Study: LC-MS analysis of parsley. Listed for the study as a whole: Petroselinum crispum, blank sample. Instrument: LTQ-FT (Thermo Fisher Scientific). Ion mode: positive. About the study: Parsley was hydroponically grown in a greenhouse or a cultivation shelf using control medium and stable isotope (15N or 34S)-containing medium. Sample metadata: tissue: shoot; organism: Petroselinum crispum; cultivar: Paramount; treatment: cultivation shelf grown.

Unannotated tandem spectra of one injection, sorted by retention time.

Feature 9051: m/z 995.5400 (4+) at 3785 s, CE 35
619.981 1401
774.551 1816
803.131 1302
859.518 2578
909.093 6244
910.128 1141
913.600 2319
914.362 888
1080.401 9999
1081.157 2946
1081.796 1010
1129.948 5136
1130.691 1383
1186.303 1362
1215.020 3769
1215.814 1372
1238.594 1555
1369.693 2337

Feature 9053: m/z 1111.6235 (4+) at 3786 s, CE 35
535.404 963
590.806 309
648.412 2697
704.948 4853
705.730 495
859.498 521
1012.629 2003
1035.676 338
1364.054 316
1408.626 957
1486.406 316
1518.541 9999
1574.912 359

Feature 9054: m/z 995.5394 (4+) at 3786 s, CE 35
774.432 2268
775.151 1409
803.582 1241
859.366 2120
860.252 3054
908.981 4406
909.682 4394
913.518 3996
1080.159 4260
1080.891 9999
1129.954 6625
1130.906 1249
1186.616 3122
1215.056 6772
1215.796 869
1238.672 1830
1239.749 1243
1369.855 2148

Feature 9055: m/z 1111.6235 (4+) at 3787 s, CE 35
592.008 306
648.546 1084
705.056 2761
859.712 455
1013.028 1393
1050.733 344
1363.713 310
1364.520 644
1408.868 516
1519.008 9999
1575.294 472

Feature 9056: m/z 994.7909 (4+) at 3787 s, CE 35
617.167 4843
774.443 5170
831.025 2700
856.547 3935
876.665 2883
884.350 3054
909.058 6415
913.444 3579
917.676 5663
935.299 2761
977.070 4367
986.127 5449
1080.171 9999
1170.661 3261
1243.693 4274
1244.414 4050
1369.375 2968
1467.510 2558

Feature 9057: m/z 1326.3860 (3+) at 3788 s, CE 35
1008.579 691
1026.489 961
1080.369 472
1127.678 586
1139.511 637
1214.700 1012
1220.581 1032
1238.667 1095
1369.586 9999
1418.827 2632
1419.428 1445
1475.301 4890
1475.961 4834
1568.615 637
1616.919 6088
1617.525 6811
1690.575 856
1748.624 475

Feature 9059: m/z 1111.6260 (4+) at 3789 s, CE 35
591.958 356
648.465 1460
695.862 753
704.917 2462
1012.633 1760
1182.483 304
1363.809 654
1408.845 420
1518.387 9999

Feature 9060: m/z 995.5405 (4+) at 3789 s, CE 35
774.253 1767
775.122 2429
803.022 1838
859.464 2519
860.201 1833
909.167 8329
910.092 2331
913.651 5488
914.482 1680
1080.208 7411
1080.824 9999
1130.033 9657
1130.845 3999
1186.558 2010
1214.738 4013
1215.501 6264
1238.396 1527
1369.707 1952

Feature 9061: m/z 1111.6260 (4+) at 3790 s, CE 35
648.713 1389
704.902 1997
705.647 843
1013.001 1742
1050.740 307
1364.137 1019
1408.846 695
1518.167 407
1518.955 9999
1520.117 532
1575.564 370

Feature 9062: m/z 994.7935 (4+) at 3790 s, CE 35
462.372 4714
548.847 4399
774.882 5722
829.865 7197
913.332 8280
918.438 7660
928.073 7773
931.033 6440
936.161 3899
942.847 3906
950.448 3862
977.710 5248
1080.323 9843
1137.790 8969
1214.435 9999
1414.839 3296
1527.918 5615
1737.361 3869

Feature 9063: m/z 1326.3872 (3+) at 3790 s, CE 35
707.401 531
1008.480 652
1026.507 1241
1121.448 565
1127.541 544
1139.608 542
1214.926 1515
1220.593 805
1238.572 1182
1369.605 9760
1419.078 4968
1475.578 9999
1525.104 704
1568.556 557
1616.873 5673
1617.491 9179
1690.435 737
1691.092 564

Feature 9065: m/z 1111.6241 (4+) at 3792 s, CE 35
592.008 468
648.485 1243
696.194 566
704.912 3982
859.553 518
1000.286 362
1012.631 1135
1050.268 481
1363.653 1236
1408.821 452
1518.469 9999
1574.898 612

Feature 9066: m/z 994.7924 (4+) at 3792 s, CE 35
618.008 1627
669.412 1722
720.543 1609
743.304 1700
755.732 1542
850.644 2317
859.549 2693
910.527 2025
913.490 2218
920.101 1544
934.324 1543
936.222 1485
942.189 1376
976.526 2561
1069.527 1527
1129.750 9999
1215.464 1373
1354.616 1623

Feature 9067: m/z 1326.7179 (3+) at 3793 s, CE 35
743.331 548
1008.458 732
1026.459 1001
1127.738 718
1214.821 743
1215.531 814
1220.604 649
1238.582 964
1369.638 8095
1370.440 1649
1418.852 1744
1419.639 2464
1475.249 3527
1476.085 6718
1604.049 687
1616.867 3969
1617.678 9999
1690.768 739

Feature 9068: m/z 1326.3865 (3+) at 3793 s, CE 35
1008.504 541
1026.518 872
1127.619 410
1139.516 418
1214.870 1151
1220.568 759
1238.618 1042
1369.321 4467
1369.922 3471
1418.820 2214
1419.451 1250
1475.314 3955
1476.035 3654
1525.231 514
1568.688 774
1616.577 471
1617.229 9999
1690.771 875

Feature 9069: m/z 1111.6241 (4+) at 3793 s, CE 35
648.395 846
648.997 339
696.254 424
705.046 2658
859.775 454
1013.010 1429
1363.869 558
1364.517 577
1408.868 566
1518.177 877
1518.990 9999
1575.291 369

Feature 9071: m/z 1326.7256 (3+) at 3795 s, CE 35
1008.428 558
1026.541 615
1080.334 412
1127.772 668
1139.488 403
1214.930 1167
1220.455 629
1238.564 839
1369.649 6767
1370.534 1283
1419.174 2817
1420.075 573
1475.295 2082
1476.052 5297
1604.105 476
1616.669 729
1617.488 9999
1691.018 616

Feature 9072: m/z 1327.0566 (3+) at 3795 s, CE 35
1008.558 738
1026.491 966
1127.910 939
1215.045 1883
1220.533 779
1238.574 1052
1239.588 730
1356.584 1434
1369.676 7797
1370.529 4960
1419.553 6293
1462.536 1765
1475.726 7729
1476.590 4616
1603.949 1205
1604.593 1040
1617.271 9999
1618.156 8393

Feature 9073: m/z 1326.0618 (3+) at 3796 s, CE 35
1008.615 507
1026.575 803
1121.410 513
1127.308 489
1139.563 537
1202.505 508
1214.632 545
1220.620 773
1238.622 942
1264.299 417
1369.412 6445
1418.970 3591
1475.340 6318
1475.998 1522
1524.997 562
1617.183 9999
1690.851 544
1748.076 407

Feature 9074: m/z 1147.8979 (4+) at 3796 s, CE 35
686.586 446
770.446 1388
827.063 1637
876.547 2834
905.004 517
912.024 477
917.115 540
925.941 2871
926.595 757
952.857 899
961.628 7006
1334.387 9999
1335.120 2881
1370.049 4563
1419.271 2734
1419.876 2032
1468.842 1507
1582.470 590

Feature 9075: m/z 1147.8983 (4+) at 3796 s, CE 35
686.680 564
714.162 422
770.416 954
827.114 1626
876.665 2990
904.907 560
912.181 560
926.187 3269
961.679 5224
1334.560 9999
1335.514 758
1369.846 2168
1370.453 2942
1419.604 3757
1468.785 962
1469.427 1611
1525.732 1328
1609.507 640

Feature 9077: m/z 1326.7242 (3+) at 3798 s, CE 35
725.300 393
1008.546 427
1026.472 656
1127.689 393
1214.990 1288
1220.548 583
1238.597 817
1369.276 2308
1370.036 4631
1418.833 1308
1419.612 1941
1475.352 2442
1476.078 4548
1604.074 398
1616.594 402
1617.500 9999
1690.780 479
1748.286 507

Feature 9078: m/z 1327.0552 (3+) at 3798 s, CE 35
1008.440 616
1026.468 824
1080.483 539
1215.051 950
1215.882 598
1220.594 597
1238.587 876
1239.569 572
1356.372 677
1370.008 9999
1419.466 3681
1462.537 1246
1476.057 9550
1604.201 1643
1616.732 614
1617.378 7529
1618.205 5288
1690.878 653

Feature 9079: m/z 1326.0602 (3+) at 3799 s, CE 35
743.181 317
1008.534 632
1026.387 837
1080.095 370
1127.453 305
1139.647 564
1202.492 346
1214.710 1037
1220.626 799
1238.614 847
1248.463 304
1369.461 8324
1418.946 3176
1475.509 6430
1617.084 9999
1690.687 840
1748.043 309

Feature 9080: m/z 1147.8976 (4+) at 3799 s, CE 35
714.109 421
770.528 1116
820.057 673
826.958 1996
876.578 2734
911.971 599
925.940 3759
926.698 554
952.800 402
961.562 6537
1137.227 644
1334.301 9999
1335.003 1650
1369.957 4692
1419.511 4587
1468.967 1926
1525.361 664
1609.361 1106

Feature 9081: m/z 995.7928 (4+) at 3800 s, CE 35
774.611 1669
803.173 1417
859.745 3818
908.971 2834
909.584 5073
913.806 2673
975.356 1206
1069.946 1115
1080.105 1848
1080.844 9999
1081.807 1733
1129.988 5283
1130.800 3388
1186.496 1122
1187.237 1402
1214.968 5200
1215.871 3127
1370.159 2649

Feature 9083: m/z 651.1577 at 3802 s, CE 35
271.078 9999
433.251 531
475.222 339
519.163 6137
565.217 745

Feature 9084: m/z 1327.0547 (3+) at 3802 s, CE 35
1026.457 846
1127.954 796
1215.089 1075
1220.555 850
1238.558 870
1356.513 1409
1369.279 2678
1370.151 9999
1419.181 3579
1420.061 2447
1462.607 1625
1475.711 7621
1476.667 5053
1604.161 2352
1616.709 770
1617.389 9335
1618.244 7861
1691.610 871

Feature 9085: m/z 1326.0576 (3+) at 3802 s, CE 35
1008.395 652
1026.504 680
1080.307 555
1121.543 424
1127.594 581
1202.543 515
1214.728 1233
1220.568 583
1238.590 1004
1369.293 5590
1369.901 2035
1419.044 3720
1475.451 6957
1524.834 461
1568.646 599
1617.078 9999
1690.460 757
1748.063 471

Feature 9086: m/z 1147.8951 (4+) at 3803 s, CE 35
770.523 878
826.954 1229
867.696 491
876.506 1615
911.959 497
926.003 1999
926.711 575
961.461 3435
962.165 582
1334.466 9999
1357.732 518
1369.810 2428
1370.500 583
1419.406 2457
1420.075 765
1469.002 2298
1525.531 1159
1609.326 576

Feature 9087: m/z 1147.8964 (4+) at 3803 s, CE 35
770.543 1503
827.146 3105
876.445 2707
877.071 1362
912.095 1052
926.123 6674
952.841 532
961.695 9442
1334.310 7289
1334.958 9999
1369.782 3911
1370.565 4707
1419.308 2827
1420.000 4611
1469.224 4499
1525.649 1775
1609.395 782
1610.044 986

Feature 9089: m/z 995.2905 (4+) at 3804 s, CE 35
619.803 372
774.630 2116
803.034 1158
805.642 364
859.482 2663
860.261 490
909.073 6225
909.818 643
913.570 1869
946.459 528
1080.382 9999
1081.283 455
1129.950 5034
1186.534 2656
1214.673 1858
1215.281 2242
1238.726 1265
1369.588 1808

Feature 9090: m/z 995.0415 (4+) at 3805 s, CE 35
774.541 2427
804.040 645
850.478 1011
859.416 2517
860.022 983
877.058 538
908.945 3230
909.655 704
913.302 6113
985.647 584
1026.133 551
1080.233 9999
1129.749 7826
1186.418 1612
1214.694 4338
1215.625 1169
1238.614 1885
1369.478 3569

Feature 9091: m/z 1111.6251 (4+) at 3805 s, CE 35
591.921 386
648.445 1078
669.346 374
696.139 595
705.034 2541
859.565 809
1012.679 1452
1363.904 1678
1408.943 595
1518.579 9999
1574.954 416

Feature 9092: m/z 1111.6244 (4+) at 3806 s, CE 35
592.072 712
648.554 1826
696.254 605
705.047 4699
859.439 329
860.056 429
1012.942 2350
1050.718 613
1295.710 318
1364.146 2021
1408.820 1162
1409.744 485
1486.574 309
1518.385 5322
1518.988 9999
1575.141 530

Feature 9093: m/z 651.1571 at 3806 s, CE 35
271.059 9999
433.135 578
519.222 6205
565.130 529

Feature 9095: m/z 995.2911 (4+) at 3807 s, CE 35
619.802 858
774.108 611
774.736 2239
803.145 1119
859.539 4436
909.173 7338
913.537 4111
933.404 681
1026.501 459
1080.428 9999
1129.910 5624
1186.073 1183
1186.783 978
1215.101 7177
1238.592 1463
1239.637 727
1369.204 1709
1369.938 2221

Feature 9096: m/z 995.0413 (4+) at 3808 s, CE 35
803.061 2284
859.418 2070
862.691 1069
885.240 1765
908.858 1787
909.652 2671
913.279 4809
921.728 1103
938.268 1262
1080.210 9999
1129.735 3767
1186.281 4777
1186.933 1909
1208.421 1117
1214.735 8559
1238.679 3034
1264.414 1456
1369.557 4113

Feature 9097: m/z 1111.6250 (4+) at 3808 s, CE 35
648.341 1136
695.826 568
704.837 2763
1012.662 1323
1050.361 502
1363.758 688
1408.743 883
1518.546 9999

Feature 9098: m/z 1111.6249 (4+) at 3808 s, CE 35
591.872 607
639.435 357
648.475 2347
695.906 376
696.518 305
705.023 3960
737.002 341
859.507 591
1012.843 2883
1364.041 2047
1408.880 1121
1409.899 528
1413.797 518
1518.366 6782
1518.995 9999
1575.014 761
1575.794 366

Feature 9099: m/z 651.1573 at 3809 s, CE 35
271.140 9999
433.044 365
475.218 432
519.126 6318
565.128 616

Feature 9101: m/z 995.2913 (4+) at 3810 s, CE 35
619.920 746
774.463 2783
803.092 1299
859.644 5595
900.234 748
909.257 8134
913.433 3271
948.806 544
1080.146 5820
1080.761 6894
1130.033 9999
1139.470 1218
1186.487 2888
1214.970 6738
1238.567 1772
1239.718 793
1369.308 2334
1369.984 1376

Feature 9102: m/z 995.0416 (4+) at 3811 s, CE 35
619.908 953
693.752 702
774.370 2344
793.995 1089
802.846 1218
859.335 3432
891.064 1082
909.003 9281
913.424 3020
1006.779 1431
1080.125 9999
1083.256 1206
1129.800 6699
1186.331 2319
1187.228 633
1214.748 5737
1238.693 732
1369.372 2839

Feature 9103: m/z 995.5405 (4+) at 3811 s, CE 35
743.324 521
774.346 1187
774.995 1102
803.107 1238
859.789 2291
908.893 2710
909.646 3530
913.555 3811
1007.301 674
1080.396 9999
1081.263 1684
1130.181 6132
1186.434 1420
1214.748 2571
1215.355 3515
1238.463 807
1239.604 761
1369.809 1442

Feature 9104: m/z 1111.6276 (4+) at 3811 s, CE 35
591.771 384
648.373 1387
696.200 365
704.899 3264
859.545 530
1012.821 1023
1363.921 1260
1408.744 655
1518.499 9999
1575.061 428

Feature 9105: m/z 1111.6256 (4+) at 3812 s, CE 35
591.855 630
648.559 1943
696.074 684
704.984 5454
736.957 311
859.452 434
1012.591 1701
1013.230 1395
1050.604 550
1295.903 319
1364.099 1937
1408.822 1096
1409.910 544
1413.520 394
1518.411 7118
1519.129 9999
1575.214 745

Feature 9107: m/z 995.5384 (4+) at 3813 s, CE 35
774.634 1971
803.208 1302
859.381 2043
860.010 1661
909.163 8940
913.644 4460
973.984 848
975.441 762
1080.073 5004
1080.736 9999
1130.026 8334
1130.803 1797
1186.352 1778
1214.693 3069
1215.430 5073
1238.569 1614
1239.635 938
1369.677 1764

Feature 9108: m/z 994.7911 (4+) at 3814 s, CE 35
481.440 2325
788.815 2585
885.094 9394
885.946 5473
907.790 2323
908.766 4748
913.121 3423
936.437 2469
942.619 2876
952.453 2182
971.609 2326
973.337 2590
1080.336 5766
1129.678 8051
1138.626 2319
1186.431 2047
1214.671 9999
1270.350 2187

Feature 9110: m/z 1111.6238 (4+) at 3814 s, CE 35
526.984 554
590.976 330
639.346 329
696.184 898
704.980 2280
1012.715 778
1013.565 583
1069.642 547
1088.191 406
1178.592 330
1363.808 880
1364.591 446
1408.983 368
1486.612 462
1518.479 9999
1519.396 621
1574.752 806

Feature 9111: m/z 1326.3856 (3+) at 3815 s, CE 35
725.375 421
1008.519 771
1026.499 778
1080.400 425
1121.586 386
1139.580 514
1214.851 1058
1220.740 713
1238.481 754
1369.613 6674
1419.095 3398
1475.635 7538
1524.991 555
1568.626 390
1617.215 9999
1618.224 581
1690.659 762
1748.276 439

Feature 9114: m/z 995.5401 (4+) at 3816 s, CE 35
619.882 626
774.604 1815
802.879 617
859.361 1560
860.047 1515
908.897 2949
909.637 2927
913.632 2400
1080.530 9999
1129.879 4250
1130.775 677
1186.127 666
1186.790 1252
1214.945 4729
1215.802 782
1238.611 1312
1369.212 666
1369.954 2120

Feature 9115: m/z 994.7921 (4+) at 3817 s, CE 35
557.335 3086
744.034 2402
803.768 3247
812.940 4379
859.653 2937
909.131 5873
910.225 3801
936.694 4885
942.744 4392
976.733 9999
1026.750 2917
1080.226 7397
1129.903 4919
1170.701 2418
1186.204 7480
1202.865 3401
1214.817 5219
1238.462 3403

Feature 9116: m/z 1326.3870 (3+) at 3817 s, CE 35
743.443 908
1008.511 928
1026.529 1517
1127.593 1066
1202.537 814
1214.877 2178
1220.470 1618
1238.558 1263
1369.211 6928
1369.879 6767
1419.075 6078
1475.271 7480
1475.946 6386
1568.616 827
1616.874 8266
1617.614 9999
1691.045 899
1748.181 815

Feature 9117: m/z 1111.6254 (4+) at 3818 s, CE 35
526.589 447
648.460 1286
691.051 788
696.282 754
704.917 3750
859.541 658
1012.659 3967
1050.527 1055
1295.735 851
1363.846 1185
1409.032 2495
1470.170 446
1518.399 9999
1519.519 673
1550.432 622
1551.122 363
1575.141 1108
1631.251 361

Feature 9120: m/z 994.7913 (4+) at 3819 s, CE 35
312.311 2130
642.113 1893
683.560 2549
717.582 2261
725.064 2024
734.209 1893
885.223 2189
909.034 2529
936.201 2529
953.443 2130
1080.135 9999
1186.250 2131
1214.800 3808
1238.393 6074
1244.090 2021
1244.792 2112
1369.300 1802
1381.853 2130

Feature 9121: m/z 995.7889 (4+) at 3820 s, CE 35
774.672 3415
803.323 2002
859.661 4438
860.673 1213
909.313 9330
910.345 1354
913.985 3933
975.106 1274
1080.490 9999
1081.221 6035
1130.001 6210
1130.730 3510
1186.516 2176
1187.339 1257
1215.047 5473
1215.775 5063
1238.536 1723
1369.575 1665

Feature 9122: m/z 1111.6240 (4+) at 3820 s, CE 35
556.547 375
648.478 380
696.317 356
705.016 3383
859.566 539
1012.708 1514
1093.514 523
1190.367 327
1295.917 413
1364.023 1272
1409.032 726
1413.410 761
1486.281 390
1518.428 9999
1519.609 304
1550.368 481
1575.140 939

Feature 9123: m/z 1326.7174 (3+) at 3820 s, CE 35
725.320 560
1008.396 614
1026.512 688
1080.456 572
1214.676 695
1215.343 872
1220.542 825
1238.585 1261
1369.332 3921
1370.052 5888
1419.156 3950
1420.055 662
1475.293 2939
1476.072 6669
1603.889 615
1617.245 9999
1618.144 3872
1691.749 688

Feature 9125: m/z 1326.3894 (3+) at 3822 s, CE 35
725.412 576
743.404 615
1026.463 843
1080.086 549
1127.592 624
1139.666 616
1214.841 1452
1220.616 1057
1238.563 1312
1369.571 9999
1418.791 2442
1419.409 1814
1475.313 4487
1475.965 5209
1616.956 8588
1617.567 6039
1690.822 1104
1748.280 563

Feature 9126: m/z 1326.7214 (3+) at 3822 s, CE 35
1008.443 764
1026.483 1103
1127.714 721
1214.981 1537
1220.569 942
1238.588 941
1369.345 4416
1370.048 6752
1419.176 4318
1420.045 931
1462.451 776
1475.239 2563
1476.051 8573
1525.198 743
1603.893 828
1616.653 759
1617.270 9999
1618.039 4719
